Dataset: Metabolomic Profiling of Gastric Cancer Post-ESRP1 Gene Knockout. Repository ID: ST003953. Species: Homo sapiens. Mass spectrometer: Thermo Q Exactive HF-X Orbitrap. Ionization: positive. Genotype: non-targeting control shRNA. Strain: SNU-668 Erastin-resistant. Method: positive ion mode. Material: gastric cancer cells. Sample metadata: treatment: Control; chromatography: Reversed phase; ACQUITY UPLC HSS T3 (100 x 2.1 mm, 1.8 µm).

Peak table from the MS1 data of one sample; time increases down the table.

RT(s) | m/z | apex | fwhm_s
394 | 86.0604 | 2.4e6 | 7
394 | 205.1949 | 2.3e6 | 6
394 | 143.1258 | 2.0e6 | 10
394 | 185.1728 | 1.9e6 | 4
394 | 419.2765 | 1.6e6 | 4
394 | 80.0787 | 1.5e6 | 2
394 | 304.2606 | 1.1e7 | 3
394 | 481.3490 | 5.9e6 | 5
394 | 153.1272 | 4.5e6 | 4
394 | 299.3049 | 4.0e6 | 4
394 | 281.0301 | 3.1e6 | 4
394 | 283.5355 | 2.9e6 | 5
394 | 209.1897 | 2.6e6 | 5
394 | 223.2052 | 2.5e6 | 6
394 | 283.1984 | 2.3e6 | 5
394 | 150.1357 | 2.0e6 | 3
394 | 426.3567 | 1.2e6 | 4
394 | 482.3232 | 1.0e7 | 3
394 | 504.3047 | 3.2e6 | 2
394 | 798.5385 | 2.9e6 | 12
395 | 480.3432 | 4.2e6 | 2
395 | 267.2585 | 2.9e6 | 5
395 | 122.1257 | 2.5e6 | 3
395 | 726.5017 | 2.3e6 | 6
395 | 308.2942 | 1.0e7 | 4
395 | 282.1966 | 8.7e6 | 5
395 | 291.2676 | 2.9e6 | 2
395 | 495.3276 | 2.6e6 | 7
395 | 86.0968 | 2.3e6 | 7
395 | 136.0214 | 2.1e6 | 14
395 | 246.2294 | 1.7e6 | 5
396 | 752.5185 | 5.3e6 | 8
396 | 458.3828 | 4.6e6 | 7
396 | 784.5755 | 2.9e6 | 7
396 | 768.4923 | 2.6e6 | 6
396 | 441.3565 | 2.2e6 | 7
396 | 779.5375 | 1.9e6 | 8
396 | 166.0860 | 1.7e6 | 12
396 | 225.1958 | 1.5e6 | 5
396 | 133.1010 | 1.2e6 | 4
396 | 83.0689 | 8.8e5 | 4
396 | 270.2788 | 1.1e7 | 3
396 | 466.3361 | 5.4e6 | 6
396 | 379.2809 | 5.4e6 | 4
396 | 465.3534 | 5.1e6 | 9
396 | 734.5676 | 4.1e6 | 13
396 | 479.3091 | 3.7e6 | 55
396 | 94.0454 | 3.4e6 | 6
396 | 334.3099 | 2.7e6 | 2
396 | 355.2445 | 1.5e6 | 19
396 | 799.5423 | 1.4e6 | 5
396 | 416.3103 | 1.3e6 | 31
397 | 357.2989 | 2.0e6 | 6
397 | 794.5060 | 1.8e6 | 9
397 | 249.1845 | 1.8e6 | 8
397 | 135.0804 | 1.5e6 | 14
397 | 276.1224 | 1.3e6 | 19
397 | 95.0858 | 8.0e6 | 7
397 | 142.1589 | 2.4e6 | 16
397 | 103.1250 | 2.3e6 | 5
397 | 342.2251 | 1.1e6 | 4
397 | 742.4770 | 1.1e6 | 2
398 | 296.2943 | 6.9e6 | 4
398 | 778.5345 | 4.6e6 | 5
398 | 102.1469 | 2.6e6 | 32
398 | 502.3768 | 1.7e6 | 3
398 | 111.0204 | 1.5e6 | 7
398 | 98.9844 | 1.2e6 | 3
398 | 782.5664 | 8.1e6 | 23
398 | 182.9850 | 3.0e6 | 20
398 | 488.3101 | 2.0e6 | 3
398 | 120.0808 | 1.3e6 | 13
398 | 88.0968 | 1.1e6 | 2
399 | 102.1238 | 2.8e6 | 7
399 | 340.2404 | 1.5e6 | 31
399 | 383.2754 | 1.4e6 | 3
399 | 449.3224 | 1.4e6 | 4
399 | 167.1541 | 1.4e6 | 10
399 | 344.2612 | 1.3e6 | 3
399 | 528.4973 | 1.2e6 | 3
399 | 102.1083 | 2.4e6 | 14
399 | 200.2006 | 1.2e6 | 7
399 | 574.4005 | 1.1e6 | 7
399 | 102.1199 | 8.0e5 | 3
400 | 478.3885 | 4.0e6 | 3
400 | 118.0864 | 1.6e6 | 20
400 | 179.1038 | 9.1e5 | 2
400 | 191.0700 | 6.4e6 | 3
400 | 167.0336 | 5.7e6 | 3
400 | 121.0285 | 5.7e6 | 3
400 | 454.2915 | 4.4e6 | 3
400 | 492.4033 | 3.7e6 | 2
400 | 803.5423 | 3.3e6 | 2
400 | 84.0673 | 2.3e6 | 8
400 | 190.0496 | 2.2e6 | 3
400 | 114.0735 | 1.5e6 | 14
400 | 86.0604 | 9.4e5 | 6
400 | 565.5658 | 8.3e6 | 3
400 | 325.3206 | 3.4e6 | 3
400 | 102.1092 | 3.1e6 | 3
400 | 74.0969 | 2.7e6 | 71
400 | 332.2916 | 2.6e6 | 4
400 | 839.6346 | 2.1e6 | 3
400 | 509.2776 | 1.9e6 | 6
400 | 255.2506 | 1.8e6 | 11
400 | 344.3515 | 1.3e6 | 3
400 | 80.1480 | 8.9e5 | 3
401 | 593.5968 | 8.1e6 | 2
401 | 128.1433 | 5.5e6 | 29
401 | 297.1009 | 4.1e6 | 4
401 | 102.1315 | 2.6e6 | 17
401 | 589.5650 | 2.1e6 | 3
401 | 643.5255 | 1.9e6 | 7
401 | 249.1568 | 1.8e6 | 9
401 | 479.3914 | 1.3e6 | 4
401 | 638.5696 | 1.3e6 | 5
401 | 619.6122 | 9.0e6 | 3
401 | 275.2722 | 8.0e6 | 3
401 | 409.2701 | 5.6e6 | 3
401 | 388.3412 | 2.2e6 | 3
401 | 101.0600 | 2.1e6 | 4
401 | 407.2756 | 1.7e6 | 8
401 | 381.2966 | 1.6e6 | 3
401 | 590.5681 | 1.4e6 | 4
401 | 77.5764 | 1.3e6 | 3
401 | 88.1142 | 1.3e6 | 5
401 | 77.5776 | 1.2e6 | 2
401 | 111.0442 | 1.0e6 | 2
402 | 89.1158 | 7.4e6 | 41
402 | 336.3251 | 5.6e6 | 4
402 | 531.3914 | 3.0e6 | 28
402 | 323.2939 | 2.3e6 | 7
402 | 581.3977 | 8.1e5 | 3
402 | 88.0761 | 7.7e6 | 62
402 | 477.3907 | 2.0e6 | 16
402 | 477.3171 | 1.5e6 | 3
402 | 89.0713 | 1.3e6 | 15
402 | 433.2401 | 1.2e6 | 7
402 | 88.1278 | 1.1e6 | 17
403 | 96.9221 | 8.6e6 | 6
403 | 102.1475 | 2.5e6 | 5
403 | 357.2672 | 2.2e6 | 14
403 | 181.1585 | 1.1e6 | 3
403 | 255.8316 | 9.9e5 | 12
403 | 409.3279 | 8.4e5 | 3
403 | 102.1242 | 2.7e6 | 6
403 | 560.3100 | 1.2e6 | 10
403 | 383.2755 | 9.1e5 | 6
403 | 456.3234 | 7.7e5 | 9
403 | 449.5386 | 7.3e5 | 8
404 | 482.3589 | 1.7e6 | 4
404 | 504.3413 | 1.3e6 | 3
404 | 508.3743 | 1.1e6 | 4
404 | 299.1746 | 1.0e6 | 13
404 | 285.2889 | 1.0e6 | 7
404 | 89.1095 | 7.5e5 | 4
404 | 225.1957 | 8.5e5 | 3
404 | 305.3022 | 8.2e5 | 4
405 | 188.0704 | 1.3e6 | 13
405 | 205.0969 | 1.0e6 | 10
405 | 139.9878 | 8.5e5 | 8
405 | 480.3099 | 8.0e5 | 3
405 | 401.3404 | 5.3e6 | 3
405 | 184.0731 | 8.2e5 | 3
405 | 136.0617 | 7.5e5 | 7
406 | 298.3097 | 9.8e5 | 3
406 | 102.1474 | 2.6e6 | 5
406 | 441.2970 | 1.8e6 | 5
406 | 198.8619 | 1.2e6 | 18
406 | 391.2291 | 8.8e5 | 5
406 | 311.1821 | 8.0e5 | 10
407 | 201.0504 | 1.7e6 | 12
407 | 170.0660 | 1.6e6 | 20
407 | 562.3257 | 1.5e6 | 5
407 | 214.8358 | 1.2e6 | 13
407 | 154.0416 | 6.4e6 | 16
407 | 202.0440 | 5.6e6 | 14
407 | 524.3699 | 4.1e6 | 4
407 | 546.3515 | 3.0e6 | 5
407 | 82.5375 | 9.9e5 | 7
408 | 112.8959 | 9.0e6 | 8
408 | 691.3957 | 3.2e6 | 4
408 | 653.4397 | 3.1e6 | 3
408 | 426.1386 | 2.7e6 | 10
408 | 675.4214 | 2.3e6 | 3
408 | 670.4665 | 2.2e6 | 3
408 | 84.0672 | 2.1e6 | 9
408 | 516.2943 | 1.5e6 | 12
408 | 689.5573 | 1.1e6 | 5
408 | 433.2402 | 1.1e6 | 18
408 | 121.0648 | 1.0e6 | 4
408 | 561.4223 | 1.0e6 | 6
408 | 250.9026 | 9.4e5 | 8
408 | 151.0351 | 2.6e6 | 16
408 | 172.9562 | 1.7e6 | 21
408 | 754.5264 | 1.2e6 | 4
408 | 283.8390 | 1.2e6 | 9
408 | 138.9063 | 1.1e6 | 12
408 | 207.0986 | 9.7e5 | 17
408 | 335.2181 | 8.8e5 | 6
